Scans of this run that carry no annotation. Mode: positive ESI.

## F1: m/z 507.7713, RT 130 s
475.207 16
474.211 46
473.219 25
363.173 63
346.149 36
345.166 23
315.171 22
314.170 76
266.122 43
237.115 28
235.115 23
217.117 100
208.110 22
191.079 18

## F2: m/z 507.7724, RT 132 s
474.213 29
473.220 18
363.179 25
346.150 17
345.166 34
328.176 20
314.171 64
266.125 53
235.115 13
218.124 13
217.118 100
191.082 21
155.092 19
70.063 16

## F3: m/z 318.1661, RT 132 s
301.169 23
300.170 100
255.118 55
244.164 34
227.117 69
217.129 17
181.099 27
153.098 33
147.117 20
129.102 28
125.070 27
120.080 21
84.080 16
70.064 39

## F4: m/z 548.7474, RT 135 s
421.128 4
386.168 4
339.127 4
318.165 4
305.110 4
244.130 100
241.115 4
229.152 5
227.101 7
224.130 4
211.143 15
183.153 13
170.062 4
147.075 12

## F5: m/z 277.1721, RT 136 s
264.207 8
245.126 10
244.131 22
227.108 26
211.143 54
184.154 12
183.150 100
169.133 40
147.076 11
130.049 15
115.085 9
86.095 48
84.042 18
70.066 27

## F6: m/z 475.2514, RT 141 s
376.183 14
279.132 24
261.123 70
247.110 14
234.128 22
233.128 100
229.150 27
211.154 13
201.085 15
197.128 37
169.134 42
136.073 30
84.077 13
70.069 15

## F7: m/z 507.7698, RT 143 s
474.217 44
363.169 24
346.150 32
345.160 28
328.163 28
315.171 36
314.171 48
266.119 38
263.139 22
237.122 24
227.116 34
217.117 100
181.100 49
155.094 25

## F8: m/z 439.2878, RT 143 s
326.208 60
229.153 51
221.143 11
214.122 18
213.125 42
211.144 100
195.114 16
184.155 11
183.148 98
155.114 13
116.069 25
98.057 15
86.095 20
70.063 37

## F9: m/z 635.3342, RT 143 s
419.205 7
361.196 6
360.189 9
341.186 15
315.177 6
314.175 100
296.158 26
294.066 6
246.131 8
244.127 8
229.153 24
217.118 29
213.083 9
183.150 6

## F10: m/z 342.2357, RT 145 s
292.135 4
230.155 11
229.152 100
228.076 4
216.139 3
185.070 4
183.151 14
146.011 4
142.117 4
141.116 4
98.056 4
96.053 3
86.097 9
70.065 10

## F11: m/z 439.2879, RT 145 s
326.208 50
245.066 8
229.151 85
229.052 7
212.146 11
211.144 100
203.103 7
202.066 7
201.127 10
184.153 9
183.148 66
116.070 7
86.099 11
70.063 7

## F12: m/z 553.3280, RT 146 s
441.250 14
440.248 34
343.192 17
325.186 25
309.148 16
245.116 11
244.129 22
230.147 23
229.153 100
213.098 15
212.103 70
211.145 27
195.075 14
167.081 18

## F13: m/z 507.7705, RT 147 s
474.201 49
473.211 36
363.173 33
346.152 59
345.168 46
328.165 38
314.168 63
266.121 47
223.119 29
218.121 35
217.118 100
181.092 35
155.090 45
110.072 29

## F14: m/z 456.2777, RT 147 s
456.279 13
360.193 28
357.216 20
268.115 21
266.167 13
263.140 100
260.158 13
245.119 14
242.153 18
226.116 38
197.128 26
169.132 15
115.085 17
110.067 15

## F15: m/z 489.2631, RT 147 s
376.176 22
374.203 20
312.130 14
279.133 41
261.124 100
245.123 15
234.130 15
233.127 85
212.144 16
211.145 72
183.148 54
136.074 67
120.079 12
116.065 21

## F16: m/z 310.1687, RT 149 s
300.170 18
245.166 17
244.165 100
226.155 22
218.137 10
217.133 52
147.114 44
130.085 27
129.103 21
120.084 21
116.069 7
104.052 21
84.080 17
70.064 42

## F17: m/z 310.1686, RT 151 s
300.171 20
245.141 18
244.165 100
226.157 16
217.134 74
209.131 11
147.112 50
130.086 26
129.100 20
120.080 29
104.050 19
99.088 10
84.080 20
70.064 35

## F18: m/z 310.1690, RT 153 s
300.171 15
245.158 17
244.166 100
227.143 9
226.153 17
218.137 11
217.133 50
147.112 40
130.084 14
129.103 12
120.080 34
104.052 14
84.080 7
70.064 33

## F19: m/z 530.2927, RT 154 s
426.172 7
383.234 8
287.177 9
286.172 17
284.124 15
244.169 10
231.107 9
230.154 18
229.156 100
217.131 12
209.103 8
183.148 9
155.080 23
127.086 22

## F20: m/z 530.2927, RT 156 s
383.228 14
366.680 7
302.149 8
286.176 14
284.128 7
270.162 9
245.123 6
230.159 6
229.153 100
217.133 17
183.150 9
156.084 8
155.081 46
127.089 8

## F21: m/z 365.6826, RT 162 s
245.128 31
244.165 100
226.156 18
217.130 31
195.081 14
168.084 30
167.082 62
147.115 26
143.038 11
130.087 16
122.059 14
98.062 14
84.083 22
70.062 18

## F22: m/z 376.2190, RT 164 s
305.120 9
263.135 11
258.128 8
245.126 13
244.179 9
230.160 23
229.154 100
198.072 7
196.112 7
194.082 8
183.143 11
167.113 8
120.078 41
86.099 9

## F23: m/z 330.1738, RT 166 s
299.164 26
298.155 100
270.158 65
245.130 53
229.113 24
217.132 100
199.116 23
183.112 28
170.095 19
169.095 90
141.104 33
120.080 90
102.054 39
70.064 43

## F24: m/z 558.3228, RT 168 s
543.190 7
435.194 8
361.190 21
360.192 100
327.211 12
279.144 7
264.140 18
263.139 73
213.126 9
211.138 11
199.152 8
188.074 6
181.103 6
147.115 6

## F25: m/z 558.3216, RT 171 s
488.274 7
361.189 27
360.190 100
329.147 7
264.145 14
263.139 44
229.149 14
217.128 12
202.121 11
198.036 7
195.098 7
171.149 7
98.063 8
70.067 8

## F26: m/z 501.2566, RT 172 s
408.187 9
337.227 23
301.190 18
261.125 22
252.139 15
245.127 20
233.128 17
231.116 10
230.114 100
217.134 13
213.084 23
183.150 40
155.080 25
70.063 14

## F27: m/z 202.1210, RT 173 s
202.120 46
186.091 4
185.079 3
175.055 3
173.071 3
160.071 29
159.066 100
158.056 8
144.045 5
132.081 3
119.043 5
117.062 4
115.010 3
89.034 5

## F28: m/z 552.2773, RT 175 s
552.275 100
440.206 19
439.199 98
351.164 11
342.141 28
324.119 10
229.153 64
224.136 10
216.086 9
211.147 36
195.077 9
183.146 9
169.102 9
70.069 12

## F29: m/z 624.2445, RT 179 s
624.245 100
596.257 12
527.196 17
481.180 14
383.226 18
382.160 24
380.133 28
377.252 15
370.265 12
355.164 16
247.086 13
245.133 28
229.154 22
217.134 11

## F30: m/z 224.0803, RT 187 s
208.066 3
207.055 57
198.070 3
197.075 6
196.091 3
181.076 6
180.063 13
179.060 100
178.034 5
154.073 4
153.049 4
152.044 10
130.033 3
120.043 3

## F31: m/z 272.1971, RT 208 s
272.201 100
270.184 38
228.136 8
227.145 10
214.084 14
201.084 8
188.074 13
185.096 7
184.071 28
172.075 9
161.044 8
159.071 46
147.060 14
119.078 8

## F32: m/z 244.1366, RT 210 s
242.153 20
216.095 18
212.106 31
185.085 18
184.074 39
176.067 45
172.075 100
162.056 18
160.072 19
159.065 53
158.057 63
146.060 36
120.040 17
116.051 19

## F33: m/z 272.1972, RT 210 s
272.201 100
270.180 39
218.036 8
185.083 15
184.070 17
175.063 13
173.079 17
172.071 7
168.911 7
168.100 10
162.049 8
159.070 46
145.050 8
144.049 9

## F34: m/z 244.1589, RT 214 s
242.157 22
212.128 13
202.084 12
198.090 26
185.082 25
184.073 100
183.063 14
176.064 12
175.058 31
172.077 41
162.056 32
160.071 23
159.066 98
130.066 17

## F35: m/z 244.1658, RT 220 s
244.168 100
242.161 5
198.081 5
186.092 7
185.081 9
184.078 7
176.094 4
175.061 8
174.058 5
173.078 5
172.073 40
160.072 7
159.067 32
146.061 8

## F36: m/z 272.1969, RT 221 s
272.198 100
270.186 43
186.088 10
185.084 27
184.075 34
183.072 8
173.082 19
172.074 21
168.075 9
167.069 7
160.073 7
159.070 36
146.057 9
144.046 7

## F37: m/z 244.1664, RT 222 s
244.170 100
242.152 5
227.088 4
186.063 4
185.080 6
184.081 6
176.069 4
175.057 6
173.079 15
172.078 15
162.057 4
160.068 10
159.067 42
158.053 5

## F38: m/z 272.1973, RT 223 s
272.200 100
270.181 44
258.148 6
256.165 6
186.086 7
185.081 25
184.074 43
175.059 8
173.078 24
172.073 53
160.069 8
159.068 58
158.065 7
130.059 7

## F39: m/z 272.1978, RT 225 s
272.199 100
270.186 74
200.095 4
198.092 10
185.082 12
184.075 29
175.060 9
172.079 12
162.057 8
160.071 9
159.066 29
158.064 7
144.046 4
143.946 6

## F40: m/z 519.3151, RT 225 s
444.820 2
409.263 2
291.155 3
283.012 3
261.163 18
260.163 100
259.152 12
258.147 8
162.057 6
159.068 7

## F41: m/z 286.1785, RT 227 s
286.179 100
270.183 47
199.096 17
198.093 30
188.065 21
186.062 33
184.074 57
175.064 21
174.053 27
172.074 36
162.053 31
160.071 14
159.067 52
147.071 16

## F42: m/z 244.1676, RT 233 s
244.168 100
242.156 6
200.108 4
199.096 4
185.078 14
184.074 14
175.060 12
173.079 9
172.076 16
160.072 9
159.066 45
147.066 7
146.059 10
130.059 6

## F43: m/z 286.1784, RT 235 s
286.179 100
270.179 22
212.104 17
198.089 37
186.080 27
184.076 43
183.063 23
175.061 20
172.074 22
162.057 15
159.067 50
158.059 35
147.062 16
146.057 17

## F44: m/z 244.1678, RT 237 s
244.169 100
242.152 40
186.067 4
185.080 19
184.075 27
183.066 3
175.065 7
173.082 7
172.076 17
168.077 5
160.071 7
159.068 87
158.059 3
130.068 3

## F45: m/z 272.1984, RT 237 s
272.201 100
270.185 50
188.072 4
186.086 6
185.081 19
184.075 31
175.066 5
173.083 7
172.075 23
168.076 7
160.071 6
159.068 44
158.057 4
146.059 5

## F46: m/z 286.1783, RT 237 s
286.179 100
270.180 17
212.106 18
198.090 70
188.068 20
186.080 20
184.073 49
183.068 18
176.066 20
175.062 35
172.076 17
160.073 16
159.066 50
145.052 16

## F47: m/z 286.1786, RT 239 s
286.180 100
240.142 10
212.108 13
198.091 58
186.087 18
184.076 34
183.066 28
175.063 12
173.080 13
172.076 18
162.058 9
160.071 16
159.068 44
158.058 40

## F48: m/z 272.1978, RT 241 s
272.201 100
270.186 36
198.089 4
187.096 2
186.091 6
185.083 12
184.074 20
175.063 5
173.080 7
172.076 15
168.084 3
162.058 3
159.069 31
146.060 2

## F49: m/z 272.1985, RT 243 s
272.201 100
270.186 49
198.092 6
186.088 4
185.081 12
184.076 27
183.064 4
175.061 5
174.080 3
173.080 4
172.076 22
160.072 9
159.068 33
146.060 3

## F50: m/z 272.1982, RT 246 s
272.199 100
270.185 40
198.090 3
188.072 3
186.095 8
185.081 13
184.075 34
175.063 7
173.082 4
172.074 28
168.083 5
160.074 8
159.067 37
158.059 3

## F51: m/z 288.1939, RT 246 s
288.195 100
286.180 43
199.098 7
198.091 23
186.078 9
185.081 10
184.074 19
183.070 6
175.061 26
172.073 8
162.058 7
160.068 5
159.066 40
147.061 5

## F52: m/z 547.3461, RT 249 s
291.177 11
290.175 55
289.201 19
288.195 100
287.189 18
286.181 96
284.217 9
261.164 18
260.162 62
189.071 8
174.044 9
146.027 7
133.963 8
132.037 10

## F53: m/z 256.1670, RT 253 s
252.962 6
232.781 7
214.091 8
188.069 42
186.056 94
184.080 7
176.068 9
175.061 100
172.074 7
170.090 7
159.067 12
158.057 8
147.070 35
146.057 14

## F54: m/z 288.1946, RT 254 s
288.196 100
286.180 36
198.090 22
188.073 10
186.080 11
185.080 8
184.073 15
183.066 6
175.062 20
174.054 9
172.076 10
162.054 10
159.067 40
158.059 8

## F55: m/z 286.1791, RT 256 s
286.178 100
199.093 12
198.089 41
188.070 12
186.081 21
184.076 39
183.065 21
175.062 41
174.056 13
172.076 21
162.055 27
159.067 70
158.059 22
146.059 10

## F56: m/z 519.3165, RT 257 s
261.166 16
260.163 100
259.160 6
258.153 13
256.175 2

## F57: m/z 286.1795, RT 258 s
286.179 100
199.095 12
198.090 54
188.070 12
186.067 14
185.078 12
184.074 43
183.067 14
175.062 33
172.075 24
162.055 30
160.071 10
159.067 68
158.059 15

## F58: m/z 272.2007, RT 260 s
272.201 100
270.185 51
198.091 3
186.089 7
185.082 15
184.076 27
175.060 3
173.080 5
172.076 18
168.079 2
162.054 2
160.071 4
159.067 35
158.059 2

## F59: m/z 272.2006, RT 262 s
272.201 100
270.186 41
198.088 2
186.089 5
185.082 13
184.075 32
175.061 2
173.081 4
172.075 22
168.079 3
160.071 4
159.068 40
158.061 2
130.063 1

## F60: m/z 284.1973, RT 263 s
240.137 19
212.105 17
199.094 20
198.090 100
186.059 29
185.082 18
184.074 65
183.068 32
175.063 21
172.076 29
162.058 21
160.074 22
159.067 62
158.060 22

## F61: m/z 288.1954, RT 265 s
288.197 100
286.181 27
198.090 16
188.069 4
186.086 8
185.080 3
184.074 12
183.069 4
175.062 14
172.075 11
162.055 9
160.071 4
159.067 34
158.058 7

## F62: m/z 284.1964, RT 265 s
284.199 32
212.105 14
198.090 100
188.071 18
186.055 25
185.082 19
184.074 65
183.066 34
175.062 33
172.074 18
162.055 16
159.067 61
158.061 26
146.060 14

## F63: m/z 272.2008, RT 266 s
272.201 100
270.186 35
198.090 3
186.089 5
185.081 13
184.076 25
175.062 4
173.080 5
172.075 22
168.080 3
160.070 5
159.068 40
158.059 2
130.065 1

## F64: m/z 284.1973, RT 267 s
284.201 26
198.091 100
188.072 15
186.060 13
185.081 23
184.074 88
183.066 29
175.061 30
174.058 15
172.075 26
162.053 13
159.067 47
158.060 21
146.056 14

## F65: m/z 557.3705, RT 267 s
289.201 13
288.195 71
287.187 7
286.180 51
284.200 10
273.205 10
272.200 78
271.189 29
270.185 100
204.939 3
191.772 5
186.086 3
172.109 3
159.060 6

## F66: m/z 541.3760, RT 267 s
395.290 2
292.167 2
273.201 8
272.199 77
271.190 15
270.186 100
185.081 3
159.068 3

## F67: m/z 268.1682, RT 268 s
199.095 5
198.091 13
186.089 10
185.083 36
184.075 100
173.081 6
172.075 24
168.080 10
160.071 2
159.068 42
158.060 3

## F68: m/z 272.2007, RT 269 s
272.203 100
270.188 46
198.093 3
188.072 1
186.089 5
185.083 10
184.077 23
175.063 6
173.082 4
172.077 16
168.081 2
160.072 4
159.069 39
146.059 2

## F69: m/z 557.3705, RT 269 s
513.278 3
399.765 3
289.200 6
288.196 48
287.181 7
286.179 30
273.215 7
272.201 100
271.187 15
270.186 98
184.074 3
162.049 3
160.075 4
159.069 3

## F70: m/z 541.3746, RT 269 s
432.499 3
298.224 3
286.182 8
276.181 3
274.172 4
273.208 20
272.200 86
271.188 23
270.185 100
258.159 3
198.081 3
186.086 4
185.079 5
172.074 4

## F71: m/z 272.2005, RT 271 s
272.202 100
270.187 36
198.092 2
188.069 3
186.089 5
185.083 10
184.076 26
175.063 7
173.082 5
172.075 15
168.082 2
160.071 3
159.068 29
147.066 1

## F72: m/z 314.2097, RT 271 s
314.213 100
312.195 12
200.104 14
199.096 23
184.074 70
176.070 17
175.065 25
173.081 12
172.076 29
162.054 13
160.077 33
159.068 64
158.065 11
74.056 11

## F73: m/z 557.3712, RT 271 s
502.804 3
299.205 3
289.199 5
288.196 45
287.190 12
286.179 50
274.182 4
273.203 6
272.199 82
271.193 12
270.186 100
187.061 3
186.088 2
185.082 4

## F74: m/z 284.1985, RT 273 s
284.202 34
240.137 12
212.108 20
199.096 14
198.090 100
186.056 26
185.081 17
184.075 74
183.067 18
175.063 17
172.074 35
162.054 13
159.068 50
158.059 22

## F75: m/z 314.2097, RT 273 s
314.209 100
296.204 17
216.110 13
198.096 11
196.083 11
188.074 10
186.087 12
184.077 23
176.064 13
175.062 27
172.074 50
160.069 11
159.067 31
158.057 22

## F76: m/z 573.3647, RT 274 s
300.213 4
299.222 3
298.198 4
289.200 14
288.196 72
287.184 20
286.180 100
285.204 6
284.201 12
272.195 8
245.176 4
187.043 3
186.042 3
158.057 3

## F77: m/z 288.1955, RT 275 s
288.197 100
286.182 24
199.096 4
198.092 13
188.069 5
186.082 5
184.075 11
183.068 4
175.062 15
172.075 10
162.056 6
160.072 3
159.067 21
158.059 4

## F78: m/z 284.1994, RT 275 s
284.201 47
212.108 17
198.091 100
186.058 29
185.084 19
184.076 72
183.067 23
175.063 20
174.053 14
172.075 32
162.055 18
160.075 19
159.068 70
158.059 20

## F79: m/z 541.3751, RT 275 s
273.203 11
272.201 98
271.190 14
270.186 100
185.081 2

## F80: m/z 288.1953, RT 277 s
288.197 100
286.181 19
198.090 9
188.071 5
186.079 5
184.076 8
176.067 3
175.063 20
172.076 7
162.054 5
159.067 19
158.060 3
147.067 3
146.060 3

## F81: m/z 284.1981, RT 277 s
240.137 16
198.089 100
188.070 18
186.056 46
185.082 18
184.076 75
183.067 25
175.061 54
174.053 25
172.074 22
162.054 19
159.067 42
158.058 20
146.058 30

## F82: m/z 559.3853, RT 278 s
298.213 3
289.202 8
288.194 38
287.180 10
286.179 20
274.183 2
273.202 14
272.201 100
271.190 2
270.186 27

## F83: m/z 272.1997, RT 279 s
272.200 100
270.185 22
202.087 1
198.087 1
188.068 2
186.081 5
185.082 4
184.073 13
175.059 3
173.081 5
172.076 16
168.084 2
160.072 4
159.067 31

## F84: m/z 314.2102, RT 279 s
314.209 100
198.089 15
188.069 11
186.094 10
185.082 10
184.075 39
176.066 12
175.062 19
174.057 10
172.075 34
162.056 15
160.076 12
159.068 40
158.060 15

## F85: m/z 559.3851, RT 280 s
402.188 6
298.217 11
290.203 8
289.197 18
288.194 67
288.063 5
287.966 5
287.177 9
273.205 32
272.200 100
271.188 9
270.186 51
256.941 6
172.074 6

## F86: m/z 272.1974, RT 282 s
272.197 100
270.185 21
188.073 8
185.080 18
184.075 20
175.059 8
173.078 4
172.076 15
168.081 4
160.070 6
159.066 36
158.052 4
147.070 3
130.066 3

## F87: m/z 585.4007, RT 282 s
519.286 3
396.418 5
379.160 4
314.228 4
300.199 9
299.218 19
298.215 100
296.199 12
291.230 3
289.197 9
288.195 35
286.187 4
128.985 3
116.993 3

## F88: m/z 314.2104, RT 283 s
314.210 100
296.201 9
216.100 7
198.092 10
188.070 8
184.074 16
176.069 11
175.062 24
174.054 8
173.077 7
172.075 33
160.076 14
159.067 41
158.059 14

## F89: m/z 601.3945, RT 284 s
328.661 3
315.219 17
314.211 100
312.191 6
296.314 4
296.205 4
289.195 15
288.197 85
286.182 6
285.182 3
216.101 5
214.119 3
162.054 5
125.956 3

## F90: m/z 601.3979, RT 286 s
317.219 6
315.213 40
314.212 100
312.201 7
307.028 3
296.208 3
289.207 7
288.198 45
251.120 3
189.080 3
188.068 3
175.063 3
171.139 3
85.026 3

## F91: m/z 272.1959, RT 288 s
270.188 100
233.063 17
213.141 14
189.080 14
186.057 47
185.084 58
184.073 63
176.060 15
175.066 44
172.071 67
161.051 16
159.067 85
158.057 18
146.057 25

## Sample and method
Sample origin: Pseudomonas aeruginosa
MS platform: microTOF LC
Preparation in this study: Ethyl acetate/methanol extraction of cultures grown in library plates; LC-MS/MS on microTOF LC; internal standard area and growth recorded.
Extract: ethyl acetate/methanol
Strain: PA14
Genotype: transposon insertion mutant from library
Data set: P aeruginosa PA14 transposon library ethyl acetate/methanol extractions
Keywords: proteomics
